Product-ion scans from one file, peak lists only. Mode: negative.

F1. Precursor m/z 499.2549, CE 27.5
59.0125 100
60.0158 1
71.0126 2
89.0231 2
101.0232 1

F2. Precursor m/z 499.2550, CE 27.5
59.0125 100
60.0159 1
71.0126 2
173.0448 1
191.0551 1
367.2128 1

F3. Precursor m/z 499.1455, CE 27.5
60.9917 4
67.0176 11
69.0332 4
71.0125 4
81.0331 2
85.0282 5
87.0075 16
93.0333 81
96.9586 4
111.0440 13
119.0492 34
155.0339 3
163.0392 24
173.0446 23
191.0553 92
192.0589 4
337.0927 13
499.1455 100

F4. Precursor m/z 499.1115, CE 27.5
59.0125 2
71.0126 1
78.9577 22
79.9561 2
89.0236 1
93.0331 1
96.9589 100
96.9684 42
98.0236 11
173.0437 2
191.0552 5
337.0774 2
411.2091 1

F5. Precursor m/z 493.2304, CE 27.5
59.0125 42
71.0124 10
108.0443 100
116.0494 11
129.1022 27
130.0863 48
136.0394 14
153.1023 30
155.1180 25
160.0392 12
181.0974 19
225.0874 28
251.1762 27
268.2025 14
294.1820 43
312.1925 38
317.1139 9
338.1721 82

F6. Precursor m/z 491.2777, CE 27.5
59.0124 9
78.9577 30
82.9500 3
152.9949 41
181.1229 6
195.0056 4
199.1343 4
213.0162 9
277.2173 100
278.2195 8
280.2349 4
286.3014 3
295.2274 3
431.2178 4
473.2305 35
474.2350 4

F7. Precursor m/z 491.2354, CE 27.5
149.0445 62
247.1294 100
291.0828 58
319.3308 63
358.7048 58

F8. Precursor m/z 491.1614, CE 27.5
59.0125 2
71.0125 10
71.0738 1
73.0282 5
87.0076 3
89.0232 38
95.9125 1
103.0391 3
131.0340 10
149.0446 100
150.0478 2
210.7768 1
212.9492 1
455.8540 1

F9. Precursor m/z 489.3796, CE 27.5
59.0125 100
70.8782 3
78.9574 1
82.1136 1
255.2328 5
355.3232 2
390.0980 1

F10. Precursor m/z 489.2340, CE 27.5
59.0125 100
60.0158 1
71.0125 1

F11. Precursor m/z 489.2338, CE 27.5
59.0125 100
71.0126 3
73.0282 1
85.0284 1
101.0232 1
173.0451 1
327.1250 1
357.2639 6
429.2520 1
447.2621 1

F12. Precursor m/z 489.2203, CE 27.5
72.9369 50
112.0387 50
122.1275 50
132.0362 51
144.0291 100
191.0554 69
243.0984 65
245.1138 64
346.2552 52

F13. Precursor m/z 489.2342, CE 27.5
59.0125 100
60.0159 1
71.0127 1

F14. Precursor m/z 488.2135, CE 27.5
58.0285 58
59.0125 20
71.0126 9
72.9918 3
73.0282 3
75.0074 25
85.0279 3
87.0078 3
89.0232 5
96.9589 3
101.0232 11
102.0185 100
103.0385 3
137.0236 3
173.0448 3
191.0548 8
259.0934 5
260.0956 3

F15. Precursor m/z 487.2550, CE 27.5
59.0125 100
61.9869 2
71.0124 12
71.0207 2
73.0282 3
78.0890 2
85.0282 4
89.0233 3
101.0231 9
113.0233 6
161.0443 3
173.0450 5
285.3325 2
341.1961 4
343.2857 3
487.2534 4

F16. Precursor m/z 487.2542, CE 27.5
59.0125 100
71.0126 15
73.0283 8
83.0127 4
83.0491 4
84.9502 4
85.0283 8
89.0231 6
93.0335 7
99.0076 5
101.0233 11
113.0231 7
161.0443 3
173.0448 16
318.0324 6
355.2497 5
443.2279 8
487.2590 4

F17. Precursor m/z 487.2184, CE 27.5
59.0125 100
71.0125 1

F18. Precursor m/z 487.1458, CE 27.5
59.0125 59
71.0125 13
73.0281 9
85.0283 3
87.0077 3
89.0232 32
101.0230 4
113.0232 3
121.0284 5
125.0234 17
131.0339 8
149.0242 32
149.0445 100
164.0470 22
191.0341 3
209.0445 5
223.0607 39
269.1035 3

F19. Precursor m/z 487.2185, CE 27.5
59.0125 100
71.0125 6
73.0282 3
83.0127 1
85.0282 2
87.0076 1
89.0233 3
93.0335 2
96.9590 4
101.0231 3
113.0237 2
121.0287 2
173.0448 3
179.1076 1
187.0754 3
191.0552 9
231.1028 3
275.0935 2

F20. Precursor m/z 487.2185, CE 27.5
59.0125 100
60.0158 1
71.0125 2
73.0281 3
89.0234 1
101.0233 4
113.0234 1
163.0399 1
164.0468 4
173.0451 1
179.0708 3
190.0273 2
191.0559 1
205.0503 1
205.1228 3
271.0245 2
299.0194 3
334.0685 2

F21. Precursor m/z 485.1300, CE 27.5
59.0125 100
71.0125 13
73.0281 4
85.0282 6
87.0075 4
89.0231 6
93.0331 6
101.0231 11
109.0284 4
113.0235 5
134.0363 13
161.0447 5
173.0448 14
191.0554 9
251.1130 24
293.1266 11
311.1125 4
467.1551 3

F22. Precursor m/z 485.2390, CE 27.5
59.0125 100
60.0159 1
71.0124 5
73.0277 1
85.0282 4
89.0229 3
93.0334 4
101.0230 4
113.0235 2
149.8602 1
173.0450 11
198.8250 1
246.9964 1
321.0961 1
398.0457 1
398.2123 1
474.3287 1
485.2355 2

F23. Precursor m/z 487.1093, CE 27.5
71.0663 31
80.9038 18
115.0024 51
133.0134 100
134.0363 29
146.0449 22
193.0499 50
285.7169 18
311.9972 20

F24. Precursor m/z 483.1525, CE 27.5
59.0125 2
71.0125 2
78.9577 20
79.9562 2
89.0232 1
96.9589 100
96.9685 39
98.0235 15
173.0454 2
191.0551 4
247.0971 1

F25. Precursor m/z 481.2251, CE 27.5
59.0125 4
71.0125 2
103.9190 1
181.1227 3
183.1382 31
184.1413 1
195.1382 15
211.1334 11
213.1490 44
214.1523 3
265.0532 2
267.0682 4
269.0844 9
421.2053 2
449.2000 2
451.2162 3
479.2100 6
481.2255 100

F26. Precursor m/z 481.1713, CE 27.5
59.0125 3
67.0176 6
71.0125 5
87.0074 4
93.0333 41
111.0440 7
113.0233 2
134.0363 19
135.0446 2
137.0234 6
155.0340 5
173.0446 100
174.0483 3
177.0184 2
178.0262 7
275.0923 3
307.1184 9
481.1703 9

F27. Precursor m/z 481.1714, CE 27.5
93.0333 3
97.0646 5
111.0439 3
133.0284 4
134.0363 92
135.0448 7
137.0234 2
155.0340 4
173.0447 8
177.0185 6
178.0263 19
179.0333 2
191.0548 1
231.1019 3
275.0924 5
307.1184 100
308.1218 9
481.1714 3

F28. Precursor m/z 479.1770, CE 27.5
59.0125 100
71.0125 46
72.9917 17
85.0281 12
89.0232 43
99.0442 12
101.0232 26
113.0233 21
119.0339 20
149.0445 10
173.0451 11
175.1120 12
179.0553 10
191.0551 17
207.1020 10
299.1125 11
387.1635 12
479.1764 34

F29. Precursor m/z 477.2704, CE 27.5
57.0331 6
59.0125 100
71.0125 66
73.0282 19
83.0125 9
85.0282 29
87.0074 4
89.0231 15
95.0127 4
99.0076 8
101.0232 46
113.0233 28
119.0339 8
143.0337 4
159.0289 6
161.0446 33
315.1813 15
417.2495 29

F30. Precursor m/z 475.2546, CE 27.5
59.0125 100
60.0159 1
71.0125 1
101.0233 1

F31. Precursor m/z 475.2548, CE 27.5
59.0125 100
60.0158 1
71.0125 2
73.0284 1
85.0283 1
89.0232 2
99.9248 1
101.0232 1
113.0235 1
115.9196 2
116.9274 6
415.2328 1
475.2477 2

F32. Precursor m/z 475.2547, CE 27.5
59.0125 100
60.0159 2
71.0125 3
73.0283 1
85.0284 1
89.0234 1
101.0231 2
113.0235 1
373.2241 3
415.2329 3
475.2555 1

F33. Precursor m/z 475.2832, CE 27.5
59.0125 61
78.9579 16
109.9971 6
142.9342 7
277.2173 17
279.2330 100

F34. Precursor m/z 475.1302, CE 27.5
71.0126 16
72.9918 21
87.0079 23
91.0625 15
96.9680 30
115.0025 35
133.0131 100
275.7634 14
299.0900 17

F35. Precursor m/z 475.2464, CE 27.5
59.0125 100
78.9577 21
217.0014 30
218.8040 14
219.1308 13
277.2162 39
279.2321 59
386.4080 12
414.3833 13
424.0204 13

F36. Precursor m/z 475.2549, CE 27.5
59.0125 100
71.0125 12
72.9919 2
73.0282 7
83.0126 3
85.0283 6
87.0075 2
89.0232 4
101.0231 13
113.0232 5
119.0339 2
161.0446 2
271.1911 3
331.2491 3
415.2325 9
433.2440 9
457.2412 2
475.2539 52

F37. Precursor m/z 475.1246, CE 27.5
59.0125 23
63.0227 3
65.0019 8
71.0125 5
83.0125 5
89.0230 2
93.0333 9
101.0232 3
107.0127 13
113.0232 2
119.0491 38
151.0027 40
169.0136 3
177.0184 6
271.0611 100
272.0646 9
313.0724 2
415.2339 3

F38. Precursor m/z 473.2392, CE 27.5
59.0125 100
60.0159 1
71.0126 1
113.0231 1

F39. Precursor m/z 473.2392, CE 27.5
59.0125 100
60.0158 1
71.0125 4
73.0282 5
83.0125 2
89.0232 1
101.0232 6
113.0233 2
149.0449 1
161.0448 2

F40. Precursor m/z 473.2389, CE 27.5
59.0125 100
71.0126 2
217.0022 2
473.2431 1

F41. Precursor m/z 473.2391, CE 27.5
59.0125 100
60.0160 1
71.0126 1
101.0234 1

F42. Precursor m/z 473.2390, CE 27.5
59.0125 100
71.0127 1
73.0282 2
101.0232 2
251.1295 1

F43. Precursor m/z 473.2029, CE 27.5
59.0125 100
71.0125 12
73.0281 6
83.0127 2
85.0281 4
89.0232 6
101.0231 8
113.0233 7
125.0233 5
141.0185 2
151.0026 5
161.0449 3
173.0447 2
179.0345 4
191.0547 3
245.1145 3
413.2198 4
429.1056 3

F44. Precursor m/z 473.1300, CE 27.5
59.0124 4
71.0127 3
89.0231 9
131.0337 3
133.0282 5
134.0363 3
135.0441 100
136.0477 3
149.0447 28
161.0234 22
179.0342 75
180.0377 4
191.0552 2
323.0768 16
341.0494 2
341.0874 30
342.0909 4
473.1300 16

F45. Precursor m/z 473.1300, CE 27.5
59.0126 5
71.0125 3
73.0282 3
89.0232 18
131.0341 5
133.0286 5
135.0442 100
136.0474 4
149.0446 35
160.0157 2
161.0236 28
179.0342 91
180.0378 4
311.0775 2
323.0769 14
341.0876 40
342.0910 4
473.1291 11

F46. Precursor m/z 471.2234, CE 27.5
59.0125 100
60.0159 1
71.0125 6
73.0282 5
83.0125 2
85.0281 1
89.0232 2
99.0439 5
101.0232 6
106.0652 3
113.0232 3
119.0339 1
150.0552 2
161.0447 2
267.1596 1
471.2237 4

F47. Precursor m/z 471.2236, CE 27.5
57.0332 1
59.0125 100
69.0333 1
71.0125 6
73.0281 4
85.0284 2
89.0234 2
99.0440 1
101.0233 4
113.0235 2
153.0907 3
179.1071 7
200.0094 1
249.1506 2
267.1599 44
268.1637 3
374.0651 2
471.2188 8

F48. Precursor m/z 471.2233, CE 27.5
59.0125 100
60.0158 1
71.0125 5
73.0281 12
83.0125 3
101.0232 8
113.0233 2
161.0445 2
165.1274 1
207.1385 2

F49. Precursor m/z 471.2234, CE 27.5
59.0125 100
71.0126 3
73.0283 2
101.0232 3
113.0233 2

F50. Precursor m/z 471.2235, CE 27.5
59.0125 100
60.0158 1
69.0333 1
71.0125 5
73.0282 4
83.0123 1
85.0282 2
89.0232 1
101.0232 5
113.0233 5
161.0445 1
191.0552 2
251.1656 1
429.2111 2
471.2239 12

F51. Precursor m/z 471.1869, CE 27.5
59.0125 100
71.0126 3
73.0283 1
89.0230 2
101.0232 2
113.0234 2
121.0284 4

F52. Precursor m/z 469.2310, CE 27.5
59.0125 65
71.0125 35
73.0282 16
83.0125 15
85.0282 22
89.0231 6
93.0334 5
99.0076 6
101.0232 45
113.0233 16
134.0368 7
161.0447 11
178.0258 5
263.1498 87
264.1535 5
295.1078 5
409.2076 100
410.2118 9

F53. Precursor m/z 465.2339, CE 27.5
59.0125 100
71.0125 9
78.9578 3
85.0285 2
89.0230 9
96.9589 5
96.9685 2
101.0233 4
113.0235 2
119.0339 6
125.0232 2
143.0338 1
161.0451 2
173.0445 2
179.0557 4
191.0553 11
405.2129 3
465.2335 1

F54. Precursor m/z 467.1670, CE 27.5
57.0332 55
59.0125 37
71.0126 16
93.0333 18
99.0439 25
134.0363 70
135.0444 19
160.0637 23
161.0712 72
173.0446 38
175.0869 49
189.0662 95
191.0553 33
203.0821 40
229.0982 26
293.1031 66
305.1143 73
323.1247 100

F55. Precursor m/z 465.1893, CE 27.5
59.0125 33
70.0820 1
71.0126 1
78.9577 100
87.0439 1
96.9591 4
96.9683 9
101.0234 1
150.9792 2
152.9948 94
153.9982 1
171.0057 4
173.0449 1
267.1967 2
447.1786 3
465.1896 26

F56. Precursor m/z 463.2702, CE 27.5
59.0126 7
105.0334 3
132.0206 8
133.0287 15
134.0365 15
135.0441 5
137.0236 2
160.0157 47
161.0232 11
175.0392 100
176.0428 5
193.0500 7
217.0023 9
287.2230 15
299.1617 5
387.2538 2
431.2451 5
463.2701 68

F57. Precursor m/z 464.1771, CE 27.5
59.0125 34
60.0160 1
61.9870 100
71.0124 4
73.0284 1
78.9578 10
85.0284 1
89.0232 2
101.0234 2
105.0450 1
113.0232 3
125.0228 1
152.9951 5
161.0442 1
315.1806 2

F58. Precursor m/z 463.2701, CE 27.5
59.0126 3
105.0334 3
132.0207 8
133.0286 16
134.0363 12
135.0443 4
137.0233 2
148.9998 4
160.0157 45
161.0235 9
175.0392 100
176.0429 4
193.0500 7
194.9880 15
217.0024 5
287.2230 15
431.2444 5
463.2701 65

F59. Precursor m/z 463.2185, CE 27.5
59.0125 94
71.0125 79
73.0281 22
83.0125 6
85.0283 17
89.0231 100
99.0076 31
101.0232 54
113.0233 22
119.0338 15
125.0234 6
131.0340 19
149.0445 58
161.0445 7
179.0556 5
191.0552 20
300.0273 5
463.2184 43

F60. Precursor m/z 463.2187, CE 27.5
59.0125 21
71.0125 7
73.0281 2
85.0281 2
89.0231 3
101.0232 5
113.0232 3
161.0448 2
165.1276 9
183.1382 100
184.1415 6
209.1179 2
227.1284 11
235.0811 1
253.0931 5
271.0245 2
300.0278 2
463.2150 57

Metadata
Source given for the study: Hemerocallis fulva
Acquired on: Q Exactive
Data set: Reference metabolome of Hemerocallis fulva, several tissues, redundant spectra removed
